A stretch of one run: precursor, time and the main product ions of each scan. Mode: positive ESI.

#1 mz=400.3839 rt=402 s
| m/z | rel. int. |
|---|---|
| 149.036 | 14 |
| 178.955 | 13 |
| 229.202 | 12 |
| 238.973 | 12 |
| 245.119 | 14 |
| 248.941 | 12 |
| 271.105 | 13 |
| 275.085 | 15 |
| 281.166 | 12 |
| 283.259 | 100 |
| 283.334 | 13 |
| 284.268 | 30 |
| 287.118 | 14 |
| 323.156 | 15 |
| 338.338 | 70 |
| 338.383 | 15 |
| 339.340 | 35 |
| 340.355 | 100 |
| 341.355 | 35 |
| 382.368 | 18 |
| 384.384 | 12 |
| 400.380 | 66 |

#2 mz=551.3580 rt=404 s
| m/z | rel. int. |
|---|---|
| 104.106 | 35 |
| 184.072 | 100 |
| 306.178 | 18 |
| 334.968 | 19 |
| 337.126 | 18 |
| 339.232 | 24 |
| 364.885 | 17 |
| 371.169 | 24 |
| 394.259 | 18 |
| 438.922 | 18 |
| 456.172 | 18 |
| 457.194 | 84 |
| 457.340 | 17 |
| 458.199 | 26 |
| 458.272 | 18 |
| 459.179 | 17 |
| 460.198 | 21 |
| 475.206 | 79 |
| 476.191 | 27 |
| 523.226 | 20 |
| 548.358 | 18 |
| 549.318 | 24 |

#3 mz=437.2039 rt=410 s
| m/z | rel. int. |
|---|---|
| 151.109 | 61 |
| 171.066 | 100 |
| 187.086 | 58 |
| 203.105 | 56 |
| 223.048 | 85 |
| 223.093 | 82 |
| 228.976 | 70 |
| 233.095 | 73 |
| 248.832 | 61 |
| 250.195 | 73 |
| 255.052 | 55 |
| 289.140 | 61 |
| 293.123 | 56 |
| 308.932 | 69 |
| 315.121 | 56 |
| 334.986 | 72 |
| 370.248 | 70 |
| 379.232 | 61 |
| 388.653 | 61 |
| 418.303 | 61 |
| 424.344 | 61 |
| 435.306 | 62 |

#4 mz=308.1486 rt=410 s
| m/z | rel. int. |
|---|---|
| 122.113 | 49 |
| 136.930 | 49 |
| 137.131 | 48 |
| 140.041 | 56 |
| 149.126 | 71 |
| 152.061 | 64 |
| 157.039 | 48 |
| 170.072 | 60 |
| 177.100 | 71 |
| 209.068 | 100 |
| 210.958 | 54 |
| 211.071 | 52 |
| 214.942 | 57 |
| 219.016 | 57 |
| 224.950 | 61 |
| 228.236 | 55 |
| 228.994 | 71 |
| 237.107 | 57 |
| 253.102 | 64 |
| 283.042 | 57 |
| 303.009 | 55 |
| 305.144 | 54 |

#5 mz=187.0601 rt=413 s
| m/z | rel. int. |
|---|---|
| 98.972 | 30 |
| 100.988 | 33 |
| 103.024 | 38 |
| 110.977 | 39 |
| 111.983 | 41 |
| 112.025 | 31 |
| 112.990 | 61 |
| 113.010 | 36 |
| 131.003 | 100 |
| 131.970 | 48 |
| 144.082 | 42 |
| 159.092 | 44 |
| 170.069 | 32 |

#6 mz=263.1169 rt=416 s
| m/z | rel. int. |
|---|---|
| 57.918 | 34 |
| 102.995 | 47 |
| 103.970 | 31 |
| 105.006 | 40 |
| 105.077 | 42 |
| 107.000 | 45 |
| 114.957 | 35 |
| 115.034 | 56 |
| 118.999 | 36 |
| 121.012 | 52 |
| 123.011 | 41 |
| 134.991 | 34 |
| 139.015 | 40 |
| 143.029 | 33 |
| 144.933 | 37 |
| 157.019 | 32 |
| 161.031 | 37 |
| 171.062 | 100 |
| 173.049 | 34 |
| 173.077 | 38 |
| 179.005 | 36 |
| 201.047 | 32 |

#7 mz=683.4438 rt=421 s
| m/z | rel. int. |
|---|---|
| 104.112 | 38 |
| 158.961 | 36 |
| 178.123 | 34 |
| 271.134 | 45 |
| 295.135 | 40 |
| 302.127 | 34 |
| 353.278 | 48 |
| 357.144 | 41 |
| 375.181 | 45 |
| 380.336 | 46 |
| 416.966 | 37 |
| 419.304 | 38 |
| 425.369 | 35 |
| 436.841 | 34 |
| 497.160 | 34 |
| 519.285 | 34 |
| 522.807 | 42 |
| 536.862 | 36 |
| 546.335 | 100 |
| 555.028 | 39 |
| 597.303 | 41 |
| 672.472 | 46 |

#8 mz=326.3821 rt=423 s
| m/z | rel. int. |
|---|---|
| 94.012 | 42 |
| 107.843 | 40 |
| 108.996 | 45 |
| 112.989 | 46 |
| 131.007 | 87 |
| 133.096 | 44 |
| 134.991 | 43 |
| 149.014 | 69 |
| 157.019 | 95 |
| 160.124 | 40 |
| 163.023 | 50 |
| 167.036 | 48 |
| 169.012 | 45 |
| 182.080 | 48 |
| 184.073 | 72 |
| 184.206 | 41 |
| 186.223 | 72 |
| 187.028 | 100 |
| 187.062 | 51 |
| 192.974 | 40 |
| 232.934 | 40 |
| 288.346 | 46 |

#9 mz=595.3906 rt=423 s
| m/z | rel. int. |
|---|---|
| 154.026 | 49 |
| 161.056 | 56 |
| 173.102 | 66 |
| 201.129 | 55 |
| 234.052 | 53 |
| 239.883 | 51 |
| 310.269 | 52 |
| 314.339 | 100 |
| 333.140 | 58 |
| 353.183 | 51 |
| 353.280 | 53 |
| 375.235 | 56 |
| 404.855 | 53 |
| 424.860 | 54 |
| 460.407 | 52 |
| 507.272 | 52 |
| 535.325 | 56 |
| 538.310 | 52 |
| 559.379 | 64 |
| 563.364 | 56 |
| 592.526 | 52 |
| 593.238 | 58 |

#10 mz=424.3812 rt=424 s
| m/z | rel. int. |
|---|---|
| 130.999 | 30 |
| 147.991 | 31 |
| 185.011 | 32 |
| 193.081 | 39 |
| 209.071 | 34 |
| 213.153 | 36 |
| 239.139 | 33 |
| 249.105 | 31 |
| 250.138 | 32 |
| 265.911 | 30 |
| 276.950 | 43 |
| 277.123 | 35 |
| 279.089 | 31 |
| 291.175 | 44 |
| 296.007 | 42 |
| 310.938 | 43 |
| 313.211 | 38 |
| 333.180 | 42 |
| 353.273 | 31 |
| 365.310 | 33 |
| 386.906 | 40 |
| 424.384 | 100 |

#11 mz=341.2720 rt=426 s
| m/z | rel. int. |
|---|---|
| 130.967 | 74 |
| 135.007 | 75 |
| 149.026 | 83 |
| 155.898 | 83 |
| 155.994 | 94 |
| 157.020 | 98 |
| 165.089 | 96 |
| 169.158 | 96 |
| 174.929 | 94 |
| 177.015 | 87 |
| 184.071 | 75 |
| 196.004 | 74 |
| 206.888 | 72 |
| 206.983 | 89 |
| 241.914 | 98 |
| 242.926 | 75 |
| 249.177 | 89 |
| 250.018 | 100 |
| 254.040 | 83 |
| 255.065 | 81 |
| 265.276 | 77 |
| 326.312 | 77 |

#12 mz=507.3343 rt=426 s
| m/z | rel. int. |
|---|---|
| 151.082 | 11 |
| 165.086 | 11 |
| 170.059 | 10 |
| 171.061 | 18 |
| 194.110 | 9 |
| 208.163 | 10 |
| 209.128 | 11 |
| 211.151 | 10 |
| 217.125 | 9 |
| 249.214 | 10 |
| 278.129 | 10 |
| 293.184 | 10 |
| 301.134 | 9 |
| 323.219 | 24 |
| 360.148 | 12 |
| 413.263 | 18 |
| 415.273 | 24 |
| 416.286 | 10 |
| 417.149 | 15 |
| 419.184 | 9 |
| 505.351 | 17 |
| 507.327 | 100 |

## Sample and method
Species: Homo sapiens
Instrument: maXis
Preparation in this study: UPLC separation with high-resolution qTOF MS on a Bruker maXis.
Material: sputum
Clinical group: cystic fibrosis
Method: UPLC, Bruker maXis
Title: UPLC May 2014 CF Sputum
